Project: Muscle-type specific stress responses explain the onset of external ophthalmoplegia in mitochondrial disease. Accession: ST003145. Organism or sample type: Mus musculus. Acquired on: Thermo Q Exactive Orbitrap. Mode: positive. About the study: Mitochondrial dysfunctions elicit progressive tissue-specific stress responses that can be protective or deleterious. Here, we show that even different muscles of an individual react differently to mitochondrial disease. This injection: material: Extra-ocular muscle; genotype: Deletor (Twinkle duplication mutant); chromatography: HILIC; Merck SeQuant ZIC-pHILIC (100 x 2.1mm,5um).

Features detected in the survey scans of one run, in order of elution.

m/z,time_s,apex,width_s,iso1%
162.058,215,4.6e5,56,-
221.671,215,4.3e5,8,-
233.194,215,4.0e5,22,-
239.079,215,3.1e5,21,-
151.100,215,1.7e5,17,-
136.039,215,1.3e5,23,-
144.138,215,1.3e5,21,-
218.469,215,1.3e5,10,-
71.085,215,9.8e4,10,-
100.112,215,8.9e4,19,-
219.209,216,1.5e6,21,-
79.041,216,1.9e5,19,-
196.154,216,1.8e5,12,-
123.050,217,5.9e5,19,-
169.126,217,4.2e5,15,-
174.185,217,2.2e5,21,-
202.144,217,1.5e5,13,-
200.057,217,1.1e5,26,-
218.203,218,2.0e6,27,-
221.170,218,1.4e6,44,-
303.074,218,6.7e5,16,-
212.118,218,2.1e5,58,-
170.089,218,1.6e5,12,-
218.125,220,5.0e5,31,-
218.229,220,4.8e5,34,-
212.059,220,3.5e5,15,-
221.219,220,3.3e5,5,-
218.243,220,2.8e5,26,-
195.076,220,2.6e5,22,-
142.159,220,2.3e5,21,-
123.092,220,2.0e5,10,-
218.556,220,1.3e5,12,-
218.295,221,4.2e5,9,-
378.071,221,2.3e5,21,-
131.090,221,1.5e5,15,-
211.133,221,1.4e5,29,-
163.075,221,1.3e5,10,-
218.194,222,4.3e5,14,-
218.181,222,2.5e5,24,-
81.045,223,9.5e5,50,-
90.055,223,6.9e5,36,-
96.044,223,6.9e5,31,-
97.040,223,5.5e5,139,-
218.128,223,2.8e5,7,-
218.189,224,3.1e5,9,-
134.081,224,2.9e5,35,-
245.099,224,2.4e5,37,-
218.301,224,1.7e5,10,-
117.091,224,1.3e5,31,-
114.055,224,1.0e5,16,-
230.139,224,9.4e4,22,-
130.159,225,1.1e6,71,13
159.113,225,1.6e5,7,-
248.222,227,5.1e5,34,-
202.188,227,3.6e5,8,-
147.076,227,1.1e5,24,-
316.212,227,9.9e4,20,-
118.123,227,9.5e4,9,-
112.087,227,8.7e4,7,-
165.112,227,8.0e4,28,-
202.170,228,3.6e5,10,-
371.315,228,1.9e5,24,-
95.060,228,1.7e5,35,-
140.107,228,1.0e5,23,-
334.186,228,9.8e4,22,-
164.092,228,8.6e4,8,-
218.245,229,1.5e5,15,-
191.111,229,1.1e5,17,-
81.070,229,1.1e5,17,-
181.122,229,1.0e5,19,-
716.473,229,9.9e4,14,-
404.186,229,9.3e4,23,-
141.113,229,8.3e4,10,-
158.081,230,1.3e5,16,-
248.141,230,8.5e4,6,-
290.160,231,1.1e5,14,-
123.200,231,9.8e4,14,-
218.123,232,1.9e5,16,-
200.165,232,1.3e5,17,-
249.064,234,2.9e5,20,-
133.086,234,2.8e5,15,-
339.345,234,1.2e5,24,-
199.133,234,9.7e4,20,-
168.138,234,8.1e4,7,-
126.055,234,7.6e4,6,-
204.184,235,1.8e5,13,-
216.159,235,1.4e5,14,-
197.173,236,1.0e5,26,-
249.225,236,8.3e4,13,-
391.284,237,2.4e5,48,-
161.092,237,1.3e5,13,-
198.113,237,1.1e5,14,-
69.029,237,9.0e4,14,-
73.065,238,1.3e5,22,-
203.128,238,1.2e5,14,-
123.069,238,1.2e5,21,-
181.086,238,1.1e5,15,-
309.227,238,1.1e5,17,-
283.154,238,8.6e4,14,-
70.042,239,2.9e5,15,-
189.149,239,1.1e5,16,-
127.087,239,8.8e4,10,-
273.189,241,8.4e5,27,-
74.060,241,2.8e5,5,-
69.047,241,2.6e5,11,-
73.016,241,1.4e5,9,-
67.029,241,1.3e5,8,-
400.244,241,1.2e5,21,-
230.175,241,8.6e4,6,-
133.101,241,7.7e4,7,-
204.196,242,5.1e5,26,-
221.672,242,3.7e5,22,-
144.138,242,1.0e5,7,-
69.060,242,8.5e4,17,-
204.187,243,5.4e5,10,-
193.134,243,2.5e5,42,-
264.108,243,2.1e5,11,-
246.134,243,1.2e5,27,-
242.284,243,1.2e5,7,-
201.112,243,1.2e5,15,-
279.159,243,9.0e4,6,-
124.097,243,8.7e4,10,-
199.169,244,1.2e5,22,-
244.227,244,1.2e5,10,-
144.982,245,8.0e5,12,-
244.264,245,7.7e5,9,-
149.117,245,4.9e5,9,-
104.107,245,4.4e5,8,-
318.264,245,3.2e5,5,-
102.091,246,1.2e6,19,-
345.239,246,6.7e5,5,-
62.060,246,4.3e5,3,-
130.123,246,3.5e5,9,-
239.139,248,1.7e6,20,-
190.180,248,5.3e5,6,-
124.087,248,5.2e5,20,-
223.118,249,1.9e6,6,-
240.144,249,1.2e6,6,-
173.081,249,7.4e5,7,-
59.049,249,6.5e5,8,-
214.253,249,6.3e5,13,-
182.154,249,4.0e5,7,-
253.128,250,1.9e6,6,-
186.149,250,1.9e6,6,-
298.097,250,1.9e6,5,-
190.108,250,1.8e6,7,-
123.051,250,1.6e6,6,-
229.155,250,1.6e6,6,-
511.351,250,1.5e6,5,-
57.070,250,1.5e6,8,-
531.296,250,1.3e6,5,-
170.118,250,1.3e6,6,-
157.097,250,1.3e6,6,-
188.128,250,1.2e6,5,-
215.139,250,1.1e6,7,-
201.876,250,9.5e5,9,-
58.065,250,9.4e5,8,-
189.124,250,9.1e5,7,-
358.207,250,7.6e5,7,-
80.050,250,6.7e5,6,-
155.070,250,6.6e5,6,-
62.059,250,6.4e5,7,-
146.118,250,6.2e5,9,-
201.951,250,6.1e5,8,-
58.065,250,5.5e5,8,-
125.071,250,5.3e5,9,-
124.052,251,1.7e6,6,-
123.052,251,1.2e6,6,-
439.330,251,1.1e6,6,-
202.485,251,1.0e6,7,-
186.113,251,9.8e5,8,-
219.134,251,9.3e5,8,-
202.409,251,7.7e5,9,-
402.212,251,6.8e5,6,-
131.082,251,5.9e5,13,-
84.079,251,5.7e5,8,-
125.060,251,5.2e5,9,-
71.049,251,4.8e5,10,-
123.019,251,3.6e5,6,-
143.082,251,3.5e5,9,-
91.667,251,3.1e5,7,-
324.205,252,8.7e5,7,-
319.259,252,8.0e5,8,-
57.069,252,4.4e5,10,-
138.066,252,3.7e5,259,-
226.129,253,1.2e6,12,-
69.030,253,9.6e5,6,-
139.050,253,9.5e5,7,-
148.133,253,9.1e5,15,-
69.039,253,4.7e5,3,-
199.004,255,7.0e5,3,-
385.226,255,5.9e5,13,-
124.076,256,3.9e5,9,-
171.993,256,3.6e5,6,-
277.103,257,4.2e5,8,-
316.212,257,4.0e5,10,-
210.105,257,3.1e5,7,-
68.037,257,2.3e5,5,-
101.071,258,5.7e5,7,-
159.065,258,3.6e5,10,-
